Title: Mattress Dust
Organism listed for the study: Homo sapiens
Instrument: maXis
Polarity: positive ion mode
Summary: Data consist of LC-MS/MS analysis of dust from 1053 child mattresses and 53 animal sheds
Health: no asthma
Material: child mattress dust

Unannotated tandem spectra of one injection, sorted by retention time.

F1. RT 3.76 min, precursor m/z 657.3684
657.368, 100
655.334, 3

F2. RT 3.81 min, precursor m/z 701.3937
701.394, 100

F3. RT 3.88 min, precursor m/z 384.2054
384.203, 100
227.059, 22
245.067, 17

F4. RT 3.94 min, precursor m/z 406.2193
406.217, 100
144.078, 10
403.713, 10
404.210, 6

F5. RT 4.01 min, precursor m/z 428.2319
428.230, 100
133.086, 8
425.728, 6

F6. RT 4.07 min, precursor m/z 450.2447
450.242, 100
144.074, 8
448.229, 6
447.237, 6
277.095, 5
189.044, 4

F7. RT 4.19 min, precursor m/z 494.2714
494.271, 100
491.765, 7
491.254, 5

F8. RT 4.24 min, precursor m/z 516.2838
516.283, 100
513.779, 4
513.284, 4
177.112, 3
514.281, 3

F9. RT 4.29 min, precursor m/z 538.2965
538.296, 100
177.109, 6
535.792, 5
535.279, 4

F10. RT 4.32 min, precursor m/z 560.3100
560.307, 100
166.086, 7
144.077, 4
133.086, 4
557.802, 3
557.291, 3

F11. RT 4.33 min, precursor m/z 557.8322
188.102, 100
177.115, 97
133.089, 75
144.075, 73

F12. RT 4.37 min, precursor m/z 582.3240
582.321, 100
579.302, 9
166.087, 6
133.087, 5
144.079, 5

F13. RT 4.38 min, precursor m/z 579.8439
144.075, 100

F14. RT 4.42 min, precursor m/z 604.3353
604.336, 100
166.088, 7
177.110, 7
144.075, 5

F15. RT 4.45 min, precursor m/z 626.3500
626.349, 100
133.084, 9
177.110, 6
623.339, 5

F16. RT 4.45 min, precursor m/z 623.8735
144.074, 100
177.112, 95
622.031, 94
133.089, 82
188.105, 65

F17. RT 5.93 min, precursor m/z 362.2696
240.232, 100
307.272, 56
262.214, 32
126.053, 12
355.263, 11
241.237, 8
183.173, 6
337.255, 3
109.103, 3
160.031, 3
353.247, 3

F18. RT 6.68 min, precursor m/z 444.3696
307.264, 100
444.367, 48
308.266, 29
325.274, 18
245.226, 16
99.045, 16
109.102, 12
263.236, 10
95.085, 10
135.113, 7
133.100, 6
119.084, 5
123.117, 5
323.256, 4
107.087, 4
309.269, 4
147.116, 4
175.147, 4
115.961, 4
335.158, 3
179.180, 3
154.092, 3
165.125, 3
137.098, 3

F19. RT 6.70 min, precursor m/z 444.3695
307.263, 100
444.368, 31
308.266, 26
245.227, 18
99.044, 15
263.236, 15
325.273, 15
246.234, 12
147.119, 12
323.256, 11
109.101, 10
119.086, 10
133.105, 9
113.962, 8
211.102, 8
121.101, 7
95.086, 7
115.966, 7
151.145, 6
324.262, 6
161.129, 5
107.085, 5
326.275, 5
135.118, 5
153.087, 5
309.267, 5
155.998, 5
175.151, 5
137.130, 4

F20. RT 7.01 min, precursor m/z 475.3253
475.324, 100
405.161, 23
369.143, 15
351.132, 11
423.173, 9
387.150, 7
424.181, 6
406.164, 6
370.144, 5
388.150, 4
371.135, 4
352.131, 4
428.166, 3

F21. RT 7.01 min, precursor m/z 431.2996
431.297, 100
405.164, 15
351.129, 14
369.139, 12
423.176, 9
385.196, 8
387.149, 7
211.138, 5

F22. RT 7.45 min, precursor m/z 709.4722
709.470, 100
399.184, 3

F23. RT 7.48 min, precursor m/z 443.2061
443.205, 100
142.937, 24
363.248, 8
195.059, 8
419.176, 6
437.192, 6
275.193, 4
401.166, 4
370.188, 3
193.063, 3
364.261, 3
370.687, 3

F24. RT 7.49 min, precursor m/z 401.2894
401.288, 100
296.295, 84
297.298, 22
281.246, 7
298.300, 3

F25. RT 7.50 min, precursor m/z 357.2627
357.262, 100
282.279, 18
283.281, 4
284.284, 1

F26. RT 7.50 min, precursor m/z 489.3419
489.340, 100
419.177, 16
383.156, 10
365.145, 8
437.189, 5
401.167, 5
420.180, 4
487.226, 3
402.163, 2
438.191, 2
366.150, 2
424.185, 2
442.191, 2
421.174, 2
384.162, 1

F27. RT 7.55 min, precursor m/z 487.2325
487.230, 100
419.176, 31
437.189, 15
401.166, 15
365.144, 15
383.155, 11
142.938, 8
420.180, 5
402.170, 5
193.066, 4
384.150, 4
407.273, 3
367.278, 3
438.186, 3
383.281, 3
442.188, 2

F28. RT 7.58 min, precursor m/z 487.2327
487.231, 100
419.177, 85
401.167, 41
383.154, 39
437.188, 21
420.181, 18
365.148, 18
142.938, 13
384.157, 10
421.180, 9
366.152, 8
438.185, 7
442.187, 7
402.168, 6
385.164, 6
485.345, 6
133.089, 5

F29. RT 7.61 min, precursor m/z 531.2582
531.257, 100
411.307, 12
451.304, 10
142.940, 6
452.307, 5
529.226, 5
237.075, 4
529.349, 4

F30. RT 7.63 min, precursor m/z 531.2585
531.256, 100
411.309, 17
142.938, 11
529.369, 9
412.309, 6

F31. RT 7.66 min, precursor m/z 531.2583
531.258, 100
411.306, 15
451.304, 8
529.368, 5

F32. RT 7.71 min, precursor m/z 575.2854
575.284, 100
455.332, 13
495.328, 4
573.409, 4
142.938, 4
456.340, 4
572.857, 3

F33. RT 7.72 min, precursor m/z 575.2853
575.284, 100
455.336, 9
495.322, 7
265.103, 3
573.363, 3
456.337, 3
573.400, 2
142.939, 2

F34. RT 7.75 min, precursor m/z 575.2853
575.284, 100
455.333, 11
572.354, 5
495.325, 5
456.340, 4
571.860, 3
572.269, 2
573.353, 2
573.265, 2

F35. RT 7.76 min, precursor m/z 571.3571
571.356, 100
569.267, 56
489.305, 37
490.311, 12
277.097, 9
251.085, 9
233.073, 7
445.284, 7
455.336, 7
133.084, 6
419.266, 5
495.330, 5
568.841, 5
259.078, 5

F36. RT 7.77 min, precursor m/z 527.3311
527.329, 100
177.110, 7
524.823, 5
524.324, 5
333.182, 5
289.160, 5
377.215, 4
133.087, 4
144.076, 3
189.043, 3

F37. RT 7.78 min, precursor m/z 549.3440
549.341, 100
473.341, 59
547.388, 10
133.087, 9
177.113, 7
546.336, 6
451.358, 6
546.823, 5
188.103, 5
547.341, 4

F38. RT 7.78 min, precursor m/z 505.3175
505.315, 100
502.304, 6
502.812, 5
503.353, 4
333.185, 4
133.084, 4
177.112, 4
289.159, 3
144.080, 3
221.137, 2
166.090, 2

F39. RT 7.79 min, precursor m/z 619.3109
619.310, 100
499.359, 6
500.360, 2
142.937, 1
539.350, 1

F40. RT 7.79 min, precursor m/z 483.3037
483.303, 100
184.072, 11
480.797, 10
177.112, 8
104.109, 8
480.294, 7
377.207, 5
133.082, 5
125.000, 4
